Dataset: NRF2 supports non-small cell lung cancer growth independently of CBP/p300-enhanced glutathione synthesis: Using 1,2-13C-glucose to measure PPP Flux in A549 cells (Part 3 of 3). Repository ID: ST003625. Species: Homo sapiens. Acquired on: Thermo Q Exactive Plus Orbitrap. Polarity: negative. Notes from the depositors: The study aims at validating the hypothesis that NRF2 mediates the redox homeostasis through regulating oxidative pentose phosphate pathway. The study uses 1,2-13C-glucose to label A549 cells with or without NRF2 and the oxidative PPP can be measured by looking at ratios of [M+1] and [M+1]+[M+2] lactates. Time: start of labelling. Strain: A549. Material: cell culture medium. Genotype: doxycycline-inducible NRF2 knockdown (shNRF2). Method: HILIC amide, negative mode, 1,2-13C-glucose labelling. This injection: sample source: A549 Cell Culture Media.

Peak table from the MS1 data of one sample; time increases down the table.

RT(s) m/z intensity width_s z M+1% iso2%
214 296.126 6.6e4 3 - - -
214 73.019 9.6e5 5 - - -
214 179.055 7.0e5 6 1 11 9
214 114.055 6.3e5 4 - - -
214 87.007 2.7e5 8 - - -
214 113.023 2.4e5 7 - - -
214 143.034 1.5e5 6 - - -
214 327.057 1.4e5 7 - - -
214 72.016 1.4e5 4 - - -
214 185.093 1.3e5 3 - - -
214 255.063 9.7e4 3 - - -
214 127.896 9.4e4 14 - - -
214 124.990 8.5e4 5 - - -
214 110.024 7.3e4 12 - - -
214 97.019 2.2e5 6 - - -
214 120.037 2.1e5 7 - - -
214 150.048 2.0e5 6 - - -
214 125.899 1.8e5 4 - - -
214 248.985 1.7e5 6 - - -
214 151.051 1.3e5 6 - - -
214 221.070 8.8e4 7 - - -
215 124.065 2.5e5 6 - - -
215 116.933 2.1e5 12 - - -
215 223.073 1.6e5 5 - - -
215 167.082 9.8e4 4 - - -
215 164.055 9.5e4 6 - - -
215 248.089 8.2e4 6 - - -
215 323.087 7.5e4 6 - - -
215 179.037 8.6e5 5 - - -
215 249.095 7.7e5 7 - - -
215 186.099 7.7e5 6 1 9 -
215 246.121 1.9e5 6 - - -
215 240.100 1.4e5 3 - - -
215 116.042 1.2e5 6 - - -
215 92.042 1.1e5 6 - - -
215 61.025 8.7e4 4 - - -
215 222.076 6.8e5 7 - - -
215 248.845 1.4e5 4 - - -
215 72.992 1.4e5 14 - - -
215 93.048 8.6e4 7 - - -
215 224.073 2.5e5 6 - - -
215 248.986 1.7e5 7 - - -
215 117.048 1.5e5 3 - - -
215 105.018 9.0e4 11 - - -
215 291.007 6.9e4 12 - - -
216 61.019 1.9e5 1 - - -
216 179.539 7.8e4 6 - - -
216 141.069 1.4e5 11 - - -
216 115.039 5.0e5 27 - - -
217 140.963 1.5e5 3 - - -
217 61.972 1.3e5 3 - - -
217 248.849 1.0e5 3 - - -
217 342.062 3.0e5 5 1 28 -
217 201.534 2.6e5 4 2 34 -
217 315.928 8.1e4 9 - - -
217 130.956 8.0e4 5 - - -
217 391.908 6.9e4 6 - - -
217 209.934 6.3e4 11 - - -
218 313.931 4.5e5 15 - - -
218 232.924 4.1e5 17 - - -
218 141.010 1.7e5 9 - - -
218 314.930 1.6e5 17 - - -
218 141.070 1.6e5 5 - - -
218 62.003 1.4e5 4 - - -
218 173.081 1.5e5 7 - - -
218 404.078 1.4e5 6 1 34 -
218 249.099 1.2e5 5 - - -
218 122.024 6.6e4 4 - - -
218 171.065 3.7e5 3 1 9 -
219 148.969 1.0e5 15 - - -
219 155.946 7.1e4 14 - - -
219 234.976 8.1e4 12 - - -
219 147.962 7.7e4 5 - - -
219 446.100 6.2e4 6 - - -
220 125.899 1.7e5 5 - - -
220 116.971 1.3e5 4 - - -
220 286.912 1.3e5 9 - - -
220 141.023 6.8e4 22 - - -
220 76.969 6.6e4 6 - - -
220 135.970 3.4e5 44 - - -
220 141.011 1.6e5 7 - - -
220 216.992 6.7e4 5 - - -
220 117.927 6.9e5 10 - - -
221 116.933 1.8e5 3 - - -
221 122.024 8.1e4 3 - - -
221 233.924 7.3e4 13 - - -
221 106.040 1.9e5 1 - - -
221 292.946 1.8e5 17 - - -
221 140.962 1.6e5 4 - - -
221 248.846 1.3e5 6 - - -
221 284.056 9.9e4 5 - - -
221 352.929 7.7e4 10 - - -
221 292.892 8.2e4 9 - - -
221 143.990 1.9e5 16 - - -
221 159.029 1.0e5 6 - - -
221 363.057 1.0e5 6 - - -
221 149.944 7.6e4 24 - - -
222 415.076 9.5e4 3 - - -
222 154.946 6.1e5 20 - - -
222 248.985 1.6e5 5 - - -
222 283.028 1.2e5 21 - - -
223 173.957 4.1e5 41 - - -
223 116.933 2.0e5 4 - - -
223 141.010 1.6e5 5 - - -
223 116.071 1.3e5 6 - - -
223 102.055 6.6e4 10 - - -
223 248.956 6.5e4 4 - - -
224 141.020 1.6e5 38 - - -
224 125.899 1.5e5 3 - - -
224 61.989 7.8e4 9 - - -
224 94.029 6.3e4 19 - - -
224 232.979 6.4e5 41 - - -
224 129.055 3.8e5 79 - - -
224 62.003 1.3e5 13 - - -
224 147.945 1.5e5 26 - - -
224 174.961 7.2e4 11 - - -
225 173.045 4.7e5 5 - - -
225 159.065 1.5e5 9 - - -
225 217.011 1.0e5 5 - - -
225 165.021 6.7e4 7 - - -
225 95.980 7.0e4 1 - - -
225 545.016 6.2e4 10 - - -
225 124.000 5.9e5 7 - - -
225 223.020 5.0e5 38 - - -
225 106.040 4.0e5 2 - - -
225 188.056 2.3e5 4 - - -
225 116.971 1.5e5 10 - - -
225 119.946 1.3e5 15 - - -
225 209.004 7.1e4 9 - - -
225 118.968 6.4e4 7 - - -
225 121.943 6.3e4 7 - - -
226 141.010 1.6e5 5 - - -
226 125.899 1.6e5 2 - - -
226 249.100 1.4e5 13 - - -
226 124.001 3.8e5 2 - - -
226 141.070 1.6e5 13 - - -
226 355.065 9.3e4 2 - - -
226 117.927 7.4e5 4 - - -
226 116.933 1.9e5 2 - - -
226 463.013 1.2e5 14 - - -
226 300.010 9.6e4 23 - - -
227 334.054 6.3e4 5 - - -
227 187.061 8.7e4 4 - - -
228 381.009 2.8e5 22 - - -
228 248.990 6.4e4 4 - - -
228 106.040 2.0e5 2 - - -
228 116.933 1.8e5 1 - - -
228 125.899 1.4e5 4 - - -
228 401.078 7.2e4 5 - - -
228 254.961 1.2e5 14 - - -
229 305.023 2.7e5 18 - - -
229 420.073 1.6e5 9 - - -
229 141.010 1.4e5 6 - - -
229 125.899 1.4e5 3 - - -
229 416.581 6.3e4 3 - - -
230 223.038 5.2e5 12 2 33 -
230 124.000 5.0e5 11 - - -
230 299.056 2.0e5 5 1 21 -
230 140.961 1.5e5 3 - - -
230 387.026 1.2e5 11 - - -
230 145.050 6.4e5 8 1 9 -
230 201.996 1.8e5 2 - - -
230 221.004 7.7e4 2 - - -
230 95.979 7.4e4 6 - - -
230 214.987 7.2e4 2 - - -
230 199.022 6.5e4 2 - - -
231 73.028 1.2e6 2 1 4 -
231 278.001 4.6e5 6 - - -
231 363.096 7.8e4 1 - - -
231 290.985 7.4e4 2 - - -
231 99.007 4.5e5 3 - - -
231 216.944 8.2e4 2 - - -
232 380.105 2.8e5 3 - - -
232 398.124 2.5e5 4 - - -
232 538.094 8.7e4 3 - - -
232 87.019 6.5e4 6 - - -
232 145.061 8.1e4 2 - - -
232 187.024 7.5e4 2 - - -
232 279.095 1.1e6 2 1 11 -
232 298.102 1.1e6 3 1 12 -
232 301.077 1.1e6 3 1 10 -
232 433.205 9.1e5 2 1 17 -
232 316.024 9.0e5 2 1 13 -
232 154.098 5.5e5 2 1 8 -
232 455.187 5.5e5 2 1 16 -
232 198.088 4.7e5 2 1 7 -
232 217.096 4.5e5 2 - - -
232 374.088 4.0e5 3 - - -
232 172.108 3.4e5 2 - - -
232 238.081 2.5e5 3 - - -
232 161.045 2.3e5 4 - - -
232 106.040 1.9e5 1 - - -
232 248.985 1.7e5 12 - - -
232 213.149 1.3e5 33 - - -
232 157.005 1.2e5 29 - - -
232 537.190 1.0e5 2 - - -
232 402.100 1.0e5 2 - - -
232 484.143 9.6e4 2 - - -
232 531.173 7.6e4 2 - - -
232 284.086 7.0e4 2 - - -
232 613.177 6.4e4 2 - - -
232 390.064 4.9e5 2 1 16 -
232 425.123 2.1e5 4 - - -
232 432.111 1.4e5 2 - - -
232 502.153 8.4e4 2 - - -
232 552.234 6.4e4 2 - - -
233 241.050 1.1e5 4 - - -
233 175.060 8.0e4 3 - - -
233 355.081 6.5e4 4 - - -
233 131.034 4.7e5 3 1 9 -
233 134.894 2.5e5 3 - - -
233 456.092 2.0e5 3 1 15 -
233 208.028 1.7e5 3 - - -
233 302.055 1.0e5 5 - - -
233 121.029 4.0e5 2 - - -
233 88.039 3.8e5 4 - - -
233 106.040 2.8e5 1 - - -
233 348.042 1.9e5 4 - - -
233 462.108 1.2e5 3 - - -
233 125.899 1.1e5 3 - - -
233 327.087 9.2e4 4 - - -
233 354.086 8.3e4 4 - - -
233 285.040 9.5e5 5 1 17 -
233 310.036 6.1e5 26 - - -
233 380.159 4.7e5 2 1 16 -
233 330.032 4.0e5 5 - - -
233 247.990 1.2e5 6 - - -
233 201.043 9.6e4 2 - - -
233 369.097 7.1e4 6 - - -
234 433.068 8.6e5 5 1 24 -
234 103.002 3.3e5 15 - - -
234 130.991 1.4e5 15 - - -
234 61.971 1.3e5 5 - - -
234 192.911 1.3e5 31 - - -
234 355.978 6.5e4 16 - - -
234 272.883 4.3e5 31 - - -
234 60.001 1.3e5 4 - - -
234 248.846 1.2e5 5 - - -
234 293.176 9.9e4 3 - - -
234 127.000 9.6e5 7 - - -
234 208.032 1.3e5 4 2 36 -
234 141.066 6.4e4 2 - - -
234 118.926 1.7e5 4 - - -
234 121.040 1.3e5 12 - - -
235 106.040 6.8e5 1 - - -
235 141.010 1.4e5 9 - - -
235 105.045 7.7e4 11 - - -
235 305.023 2.4e5 14 - - -
235 435.084 1.5e5 6 - - -
235 217.038 9.3e4 5 - - -
235 286.912 7.5e4 15 - - -
236 125.899 1.3e5 3 - - -
236 447.084 6.7e5 11 1 26 7
236 217.011 1.1e5 2 - - -
236 141.070 1.3e5 8 - - -
236 249.100 1.2e5 8 - - -
236 199.987 8.3e4 3 - - -
236 148.969 6.3e4 12 - - -
237 138.970 2.4e5 2 - - -
237 116.933 1.9e5 2 - - -
237 130.050 8.0e4 10 - - -
237 350.860 6.3e4 7 - - -
237 125.899 1.2e5 3 - - -
237 311.039 1.1e5 21 - - -
237 119.946 8.9e4 11 - - -
238 140.963 1.1e5 3 - - -
238 217.011 1.1e5 6 - - -
238 355.557 1.1e6 8 1 13 -
238 94.979 5.4e5 75 - - -
238 196.902 9.8e4 27 - - -
238 333.562 9.0e4 5 - - -
239 117.055 1.1e5 73 - - -
239 147.029 6.3e4 12 - - -
239 117.927 6.7e5 13 - - -
239 545.016 6.9e4 13 - - -
239 366.548 6.7e4 11 - - -
239 327.063 5.1e5 8 1 18 -
239 356.059 4.7e5 9 2 29 -
239 96.975 3.8e5 9 - - -
239 273.883 1.0e5 15 - - -
239 463.012 1.5e5 13 - - -
240 116.971 1.0e5 8 - - -
240 98.971 1.9e5 11 - - -
240 61.019 1.4e5 3 - - -
240 181.009 7.8e4 15 - - -
240 233.978 7.8e4 25 - - -
241 125.899 1.3e5 3 - - -
241 365.055 8.3e4 7 - - -
241 60.019 1.9e5 2 - - -
241 106.040 2.6e5 2 - - -
241 127.000 6.6e5 2 - - -
241 61.020 1.0e5 1 - - -
242 125.899 1.2e5 1 - - -
242 140.961 1.1e5 9 - - -
242 146.907 1.3e5 20 - - -
243 116.971 9.5e4 3 - - -
243 125.899 1.4e5 3 - - -
243 141.010 1.1e5 11 - - -
243 74.023 1.1e5 5 - - -
243 198.990 8.6e4 11 - - -
244 106.040 3.5e5 2 - - -
244 140.985 1.4e5 10 - - -
244 277.713 8.4e4 2 - - -
244 117.927 6.5e5 5 - - -
244 154.946 5.2e5 20 - - -
244 195.905 3.5e5 32 - - -
244 174.954 3.0e5 23 - - -
244 96.968 1.0e5 13 - - -
244 146.045 9.4e4 4 - - -
244 342.567 2.6e5 6 2 42 -
244 107.035 7.9e4 2 - - -
245 116.933 2.0e5 6 - - -
245 456.995 1.2e5 13 - - -
245 391.908 6.6e4 12 - - -
245 125.899 1.6e5 2 - - -
245 134.894 1.1e5 9 - - -
245 310.902 1.1e5 8 - - -
245 248.846 1.0e5 9 - - -
246 116.971 8.5e4 3 - - -
246 417.575 7.3e4 9 - - -
246 367.040 9.7e4 2 - - -
247 478.986 8.7e4 4 - - -
247 257.015 9.5e4 38 - - -
248 106.040 7.6e5 1 - - -
248 107.035 6.9e4 3 - - -
248 412.957 1.1e5 4 - - -
248 121.040 9.9e4 9 - - -
248 270.935 9.9e4 4 - - -
248 217.011 8.6e4 1 - - -
248 139.974 7.5e4 4 - - -
249 151.062 1.1e5 10 - - -
249 179.037 1.1e6 36 - - -
249 127.000 6.8e5 13 - - -
249 162.939 5.4e5 4 - - -
249 142.974 3.4e5 3 - - -
249 314.980 2.9e5 5 1 15 -
249 145.061 2.2e5 4 - - -
249 116.933 2.1e5 6 - - -
249 125.899 1.5e5 4 - - -
249 238.994 1.5e5 4 - - -
249 141.070 1.1e5 6 - - -
249 249.100 1.1e5 6 - - -
249 375.027 1.1e5 2 2 41 -
249 141.011 6.7e4 6 - - -
249 106.040 6.7e5 1 - - -
249 118.050 1.2e5 6 - - -
249 141.010 1.1e5 9 - - -
249 169.072 9.3e4 3 - - -
249 336.971 9.2e4 3 - - -
249 101.980 7.6e4 7 - - -
249 159.964 6.6e4 3 - - -
249 152.046 6.3e4 4 - - -
249 209.040 7.0e4 14 - - -
250 367.040 1.1e5 5 2 35 -
250 106.040 3.9e5 1 - - -
250 320.997 1.0e5 8 - - -
251 396.983 1.3e5 7 - - -
251 356.049 1.1e6 10 1 13 -
251 237.364 8.5e4 4 - - -
251 143.990 1.7e5 21 - - -
252 381.009 2.0e5 4 - - -
252 125.899 1.3e5 2 - - -
252 140.962 1.1e5 8 - - -
252 237.030 2.2e5 7 - - -
252 248.846 1.1e5 8 - - -
252 104.034 8.2e4 6 - - -
253 179.055 1.1e6 2 1 6 -
253 215.032 2.7e5 3 - - -
253 242.052 1.9e5 2 - - -
253 130.991 1.3e5 3 - - -
253 217.029 1.0e5 2 - - -
253 119.528 8.8e4 6 - - -
253 222.061 7.7e4 2 - - -
253 161.045 7.2e4 4 - - -
253 106.040 7.6e5 1 - - -
253 125.899 1.5e5 1 - - -
253 109.040 1.3e5 4 - - -
253 116.024 1.2e5 9 - - -
253 107.035 8.8e4 1 - - -
253 302.055 7.5e4 5 - - -
253 355.978 6.9e4 3 - - -
253 328.234 6.4e4 5 - - -
253 91.029 5.4e5 140 - - -
253 350.028 7.2e4 4 - - -
254 116.933 2.4e5 2 - - -
254 116.970 7.5e4 7 - - -
254 410.050 6.4e4 6 - - -
254 330.032 2.2e5 4 - - -
254 98.955 2.1e5 1 - - -
254 161.893 1.3e5 4 - - -
254 348.042 1.1e5 5 - - -
254 313.931 4.0e5 4 - - -
254 163.519 6.1e5 5 2 22 -
254 125.899 1.5e5 1 - - -
254 131.045 1.4e5 6 - - -
255 117.927 8.5e5 5 - - -
255 238.870 4.6e5 5 - - -
255 178.962 2.5e5 4 - - -
255 159.893 2.1e5 5 - - -
255 141.524 2.1e5 5 - - -
